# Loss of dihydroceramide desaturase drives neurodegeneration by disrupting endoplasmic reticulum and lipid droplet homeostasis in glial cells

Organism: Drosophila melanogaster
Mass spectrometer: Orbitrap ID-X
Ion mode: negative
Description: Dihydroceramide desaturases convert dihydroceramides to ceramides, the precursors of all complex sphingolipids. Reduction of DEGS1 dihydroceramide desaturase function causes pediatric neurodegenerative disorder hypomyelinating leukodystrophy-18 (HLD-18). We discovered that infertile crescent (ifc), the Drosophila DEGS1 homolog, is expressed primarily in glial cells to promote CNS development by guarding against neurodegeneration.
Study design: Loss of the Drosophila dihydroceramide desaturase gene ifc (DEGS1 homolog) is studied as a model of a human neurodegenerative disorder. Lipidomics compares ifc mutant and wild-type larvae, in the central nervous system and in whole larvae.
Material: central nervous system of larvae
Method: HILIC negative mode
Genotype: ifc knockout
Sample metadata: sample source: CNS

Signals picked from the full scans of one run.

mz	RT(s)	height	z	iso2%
136.040	284	2.3e3	-	-
92.025	286	1.1e4	-	-
161.045	286	5.8e3	-	-
155.046	286	4.9e3	-	-
132.868	286	4.0e3	-	-
164.072	286	3.4e3	-	-
122.906	286	3.2e3	-	-
144.975	286	3.0e3	-	-
211.084	286	2.7e3	-	-
153.016	286	2.4e3	-	-
164.046	286	2.2e3	-	-
87.003	286	2.2e3	-	-
134.865	286	2.0e3	-	-
215.033	288	9.2e3	-	-
71.014	288	8.5e3	-	-
96.009	288	5.8e3	-	-
131.035	288	5.8e3	-	-
133.041	288	5.5e3	-	-
784.152	288	3.6e3	-	-
153.030	288	3.3e3	-	-
217.030	288	2.9e3	-	-
119.035	288	2.8e3	-	-
92.033	288	2.5e3	-	-
391.572	288	2.5e3	-	-
122.025	288	2.4e3	-	-
217.021	288	2.2e3	-	-
96.985	288	2.2e3	-	-
160.025	288	2.2e3	-	-
367.105	290	1.7e4	-	-
101.024	290	1.5e4	-	-
143.035	290	1.5e4	-	-
113.024	290	1.4e4	-	-
361.007	290	1.2e4	1	-
283.030	290	1.2e4	-	-
125.900	290	6.7e3	-	-
122.907	290	6.1e3	-	-
131.035	290	5.5e3	-	-
156.946	290	3.6e3	-	-
366.109	290	3.6e3	-	-
360.010	290	3.0e3	-	-
132.056	290	3.0e3	-	-
151.051	290	2.6e3	-	-
127.897	290	2.4e3	-	-
115.051	290	2.4e3	-	-
282.034	290	2.3e3	-	-
132.030	290	2.3e3	-	-
154.933	290	2.0e3	-	-
161.045	292	7.5e3	-	-
125.035	292	5.0e3	-	-
144.056	292	4.0e3	-	-
101.061	292	2.3e3	-	-
283.259	294	7.6e3	-	-
157.037	294	3.4e3	-	-
159.066	294	3.3e3	-	-
146.036	294	2.6e3	-	-
339.200	294	2.3e3	-	-
195.905	294	2.3e3	-	-
117.056	294	1.9e3	-	-
141.030	296	6.0e3	-	-
102.056	296	5.7e3	-	-
170.997	296	4.8e3	-	-
117.928	296	4.3e3	-	-
105.936	296	2.5e3	-	-
160.025	296	2.3e3	-	-
154.087	296	1.9e3	-	-
194.906	297	2.4e4	-	-
110.984	297	6.8e3	-	-
282.085	297	6.2e3	-	-
99.926	297	6.2e3	-	-
137.940	297	4.7e3	-	-
174.957	297	4.6e3	-	-
75.009	297	4.4e3	-	-
132.057	297	3.1e3	-	-
266.940	297	2.7e3	-	-
322.073	297	2.0e3	-	-
160.015	297	2.0e3	-	-
255.229	299	1.3e4	-	-
78.959	299	1.3e4	-	-
99.019	299	7.7e3	-	-
168.050	299	5.2e3	-	-
132.020	299	5.1e3	-	-
137.035	299	4.0e3	-	-
195.906	299	3.3e3	-	-
91.040	299	3.3e3	-	-
78.958	299	2.5e3	-	-
122.025	299	2.2e3	-	-
131.046	299	1.9e3	-	-
108.020	301	3.2e3	-	-
115.040	301	3.1e3	-	-
136.040	301	2.9e3	-	-
259.094	301	2.8e3	-	-
347.103	301	1.9e3	-	-
180.064	303	7.3e3	-	-
105.046	303	3.1e3	-	-
105.936	303	3.1e3	-	-
100.040	303	2.6e3	-	-
127.897	303	2.3e3	-	-
138.987	303	2.0e3	-	-
93.035	305	3.8e3	-	-
137.035	305	3.6e3	-	-
115.051	305	3.4e3	-	-
191.020	305	3.3e3	-	-
127.051	305	3.3e3	-	-
153.030	305	2.5e3	-	-
110.940	305	1.9e3	-	-
133.052	305	1.9e3	-	-
202.049	307	1.7e4	-	-
88.040	307	9.2e3	-	-
112.052	307	8.6e3	-	-
135.045	307	5.6e3	-	-
391.155	307	3.9e3	-	-
136.943	307	3.8e3	-	-
163.040	307	3.5e3	-	-
130.051	307	3.5e3	-	-
162.982	307	3.4e3	-	-
119.050	307	3.3e3	-	-
123.056	307	3.1e3	-	-
187.097	307	2.3e3	-	-
86.025	307	2.3e3	-	-
298.914	307	1.9e3	-	-
222.098	307	1.9e3	-	-
440.873	307	1.8e3	-	-
80.965	309	1.1e4	-	-
245.078	309	1.1e4	-	-
93.008	311	2.6e4	-	-
164.038	311	6.5e3	-	-
117.019	311	5.0e3	-	-
85.004	311	3.1e3	-	-
187.109	311	2.9e3	-	-
123.020	311	2.2e3	-	-
202.062	311	2.0e3	-	-
117.046	311	1.9e3	-	-
198.954	313	7.0e3	-	-
134.894	313	5.9e3	-	-
127.897	313	2.6e3	-	-
320.092	314	7.6e3	-	-
102.020	314	5.5e3	-	-
174.957	314	5.1e3	-	-
163.061	314	3.8e3	-	-
137.035	314	3.7e3	-	-
73.029	314	3.2e3	-	-
105.046	314	3.1e3	-	-
100.040	314	2.9e3	-	-
103.015	314	2.3e3	-	-
187.097	314	2.2e3	-	-
207.068	314	2.1e3	-	-
146.025	314	2.1e3	-	-
146.046	314	2.0e3	-	-
362.026	314	1.9e3	-	-
255.229	316	1.3e4	-	-
285.046	316	1.2e4	-	-
363.023	316	9.4e3	-	-
244.068	316	7.5e3	-	-
141.030	316	5.8e3	-	-
217.048	316	5.1e3	-	-
203.054	316	4.9e3	-	-
272.883	316	4.1e3	-	-
148.051	316	3.9e3	-	-
129.055	316	3.7e3	-	-
144.975	316	3.6e3	-	-
156.041	316	3.4e3	-	-
124.040	316	3.3e3	-	-
144.020	316	3.0e3	-	-
81.046	316	2.8e3	-	-
284.049	316	2.7e3	-	-
160.025	316	2.6e3	-	-
107.050	316	2.1e3	-	-
160.051	316	1.9e3	-	-
181.069	318	1.6e4	1	-
134.047	318	1.2e4	-	-
161.045	318	9.5e3	-	-
125.900	318	7.3e3	-	-
102.056	318	6.9e3	-	-
142.051	318	5.1e3	-	-
132.020	318	4.9e3	-	-
109.041	318	4.8e3	-	-
135.045	318	4.7e3	-	-
87.045	318	4.4e3	-	-
181.052	318	4.0e3	-	-
164.072	318	3.9e3	-	-
158.036	318	3.4e3	-	-
112.004	318	2.8e3	-	-
101.061	318	2.8e3	-	-
110.036	318	2.2e3	-	-
74.991	318	2.0e3	-	-
98.025	320	2.3e4	1	-
276.932	320	7.0e3	-	-
159.031	320	5.2e3	-	-
154.026	320	4.3e3	-	-
336.899	320	4.0e3	-	-
162.982	320	3.5e3	-	-
115.040	320	3.4e3	-	-
132.030	320	2.2e3	-	-
197.958	320	2.1e3	-	-
82.041	320	2.0e3	-	-
220.936	320	1.8e3	-	-
138.031	322	8.2e3	-	-
111.020	322	5.9e3	-	-
155.046	322	3.6e3	-	-
115.076	322	2.1e3	-	-
98.967	324	3.7e3	-	-
150.056	324	2.3e3	-	-
197.808	326	2.1e4	-	-
199.805	326	9.5e3	-	-
113.024	326	5.2e3	-	-
101.061	326	2.2e3	-	-
335.096	328	6.8e3	-	-
215.033	328	3.5e3	-	-
71.014	328	2.9e3	-	-
81.953	328	2.4e3	-	-
132.030	328	1.9e3	-	-
249.022	330	2.0e4	-	-
271.004	330	1.8e4	-	-
79.957	330	5.0e3	-	-
125.004	330	2.3e3	-	-
117.046	330	2.1e3	-	-
106.981	330	2.1e3	-	-
181.014	330	2.0e3	-	-
118.050	331	2.2e4	-	-
125.900	331	7.0e3	-	-
157.123	331	5.1e3	-	-
106.041	331	4.9e3	-	-
135.045	331	4.5e3	-	-
164.000	331	3.9e3	-	-
297.973	331	3.8e3	-	-
93.035	331	3.1e3	-	-
124.040	331	2.9e3	-	-
401.947	331	2.4e3	-	-
146.025	331	2.2e3	-	-
304.071	331	2.2e3	-	-
136.892	331	1.9e3	-	-
89.024	333	2.3e4	-	-
134.047	333	1.2e4	-	-
137.035	333	4.0e3	-	-
118.041	333	3.4e3	-	-
153.030	335	2.4e3	-	-
74.025	337	2.4e4	-	-
118.049	337	1.5e4	-	-
159.031	337	6.5e3	-	-
135.045	337	5.7e3	-	-
145.050	337	5.6e3	-	-
298.115	337	3.5e3	-	-
156.041	337	3.4e3	-	-
86.025	337	2.4e3	-	-
156.057	337	2.0e3	-	-
108.045	337	2.0e3	-	-
154.947	339	2.3e4	-	-
235.954	339	1.4e4	-	-
96.977	339	1.3e4	-	-
141.030	339	6.8e3	-	-
132.020	339	6.3e3	-	-
232.925	339	5.4e3	-	-
96.009	339	4.8e3	-	-
336.899	339	4.7e3	-	-
249.056	339	4.6e3	-	-
173.495	339	4.4e3	-	-
292.017	339	4.4e3	-	-
272.884	339	4.0e3	-	-
276.932	339	4.0e3	-	-
168.050	339	3.4e3	-	-
81.046	339	3.0e3	-	-
154.944	339	2.9e3	-	-
85.004	339	2.8e3	-	-
96.960	339	2.8e3	-	-
208.935	339	2.5e3	-	-
118.030	339	2.0e3	-	-
131.046	339	1.9e3	-	-
159.066	339	1.9e3	-	-
172.958	341	2.3e4	-	-
95.980	341	2.1e4	1	-
76.970	341	1.8e4	-	-
346.045	341	8.7e3	1	-
170.997	341	5.4e3	-	-
155.046	341	4.5e3	-	-
105.936	341	4.1e3	-	-
95.979	341	4.1e3	-	-
76.969	341	3.6e3	-	-
122.025	341	2.3e3	-	-
135.020	341	2.2e3	-	-
155.947	341	2.2e3	-	-
352.064	341	2.1e3	-	-
84.009	341	1.9e3	-	-
154.947	343	2.5e4	-	-
83.024	343	7.5e3	-	-
368.038	343	7.2e3	-	-
179.056	343	6.3e3	-	-
111.020	343	5.7e3	-	-
113.024	343	5.4e3	-	-
424.034	343	4.8e3	-	-
154.026	343	4.7e3	-	-
91.040	343	4.5e3	-	-
144.975	343	4.0e3	-	-
94.013	343	3.9e3	-	-
526.120	343	3.4e3	-	-
693.121	343	3.1e3	-	-
71.014	343	3.0e3	-	-
502.013	343	2.6e3	-	-
557.145	343	2.5e3	-	-
528.008	343	2.1e3	-	-
99.019	345	8.2e3	-	-
242.052	345	7.1e3	-	-
125.900	345	6.7e3	-	-
133.041	345	4.6e3	-	-
118.041	345	4.4e3	-	-
131.035	345	4.2e3	-	-
129.056	345	3.7e3	-	-
132.929	345	3.3e3	-	-
93.019	345	3.1e3	-	-
136.040	345	2.9e3	-	-
96.960	345	2.7e3	-	-
144.066	345	2.7e3	-	-
173.957	345	1.9e3	-	-
89.024	347	2.3e4	-	-
100.986	347	9.2e3	-	-
161.045	347	6.5e3	-	-
143.035	347	6.3e3	-	-
96.009	347	5.4e3	-	-
361.007	347	4.0e3	-	-
164.072	347	3.8e3	-	-
107.934	347	2.6e3	-	-
170.036	347	2.3e3	-	-
124.051	347	1.9e3	-	-
128.034	348	1.1e4	-	-
98.024	348	4.5e3	-	-
108.020	348	3.2e3	-	-
112.004	348	2.7e3	-	-
217.021	348	2.4e3	-	-
133.052	348	2.3e3	-	-
99.045	348	2.0e3	-	-
160.015	348	1.9e3	-	-
144.067	350	9.2e3	-	-
102.055	350	6.3e3	-	-
174.957	350	6.0e3	-	-
170.046	350	2.7e3	-	-
188.053	352	2.1e4	-	-
315.081	352	1.9e4	-	-
92.022	352	6.3e3	-	-
111.020	352	5.6e3	-	-
125.036	352	4.8e3	-	-
136.051	352	4.5e3	-	-
188.052	352	4.4e3	-	-
337.063	352	4.3e3	-	-
110.025	352	3.9e3	-	-
91.040	352	3.8e3	-	-
89.043	352	3.8e3	-	-
320.011	352	3.6e3	-	-
111.056	352	3.4e3	-	-
162.982	352	3.2e3	-	-
171.103	352	3.2e3	-	-
147.043	352	2.7e3	-	-
107.050	352	2.6e3	-	-
182.047	352	2.3e3	-	-
74.991	352	1.8e3	-	-
152.535	354	2.3e4	-	-
328.059	354	2.3e4	-	-
275.089	354	1.7e4	-	-
613.162	354	1.5e4	-	-
154.059	354	1.3e4	-	-
635.144	354	8.8e3	-	-
272.089	354	8.2e3	-	-
475.113	354	7.3e3	-	-
135.045	354	5.9e3	-	-
137.035	354	5.3e3	-	-
105.936	354	5.3e3	-	-
357.134	354	5.1e3	-	-
148.050	354	4.6e3	-	-
75.009	354	4.2e3	-	-
164.072	354	4.2e3	-	-
497.094	354	4.0e3	-	-
127.051	354	3.7e3	-	-
160.025	354	3.5e3	-	-
153.030	354	3.2e3	-	-
132.057	354	3.0e3	-	-
122.036	354	2.8e3	-	-
76.519	354	2.7e3	-	-
103.015	354	2.5e3	-	-
157.087	354	2.4e3	-	-
149.035	354	2.2e3	-	-
250.020	354	2.1e3	-	-
410.050	354	2.1e3	-	-
146.025	354	2.0e3	-	-
82.041	354	2.0e3	-	-
199.047	354	1.9e3	-	-
154.087	354	1.9e3	-	-
155.036	354	1.9e3	-	-
146.043	356	1.1e4	-	-
156.946	356	4.4e3	-	-
73.029	356	3.8e3	-	-
156.041	356	3.5e3	-	-
108.020	356	3.3e3	-	-
105.046	356	3.1e3	-	-
100.040	356	3.0e3	-	-
173.047	356	2.4e3	-	-
98.967	356	2.4e3	-	-
164.046	356	2.3e3	-	-
146.040	356	2.0e3	-	-
488.029	356	2.0e3	-	-
117.018	358	1.3e4	-	-
323.098	358	9.8e3	-	-
162.031	358	4.1e3	-	-
